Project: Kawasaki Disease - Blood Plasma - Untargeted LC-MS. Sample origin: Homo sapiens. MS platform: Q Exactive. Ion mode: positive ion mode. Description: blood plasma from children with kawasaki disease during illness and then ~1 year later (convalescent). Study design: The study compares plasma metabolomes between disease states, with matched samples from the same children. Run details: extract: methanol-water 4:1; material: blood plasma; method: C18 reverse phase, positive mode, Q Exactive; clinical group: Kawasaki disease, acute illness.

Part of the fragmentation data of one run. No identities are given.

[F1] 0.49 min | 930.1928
{"mzs": [293.099, 160.061, 132.065, 54.940],
 "intensities": [100, 84, 13, 6]}

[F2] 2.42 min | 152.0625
{"mzs": [152.061, 111.968, 110.060],
 "intensities": [100, 10, 59]}
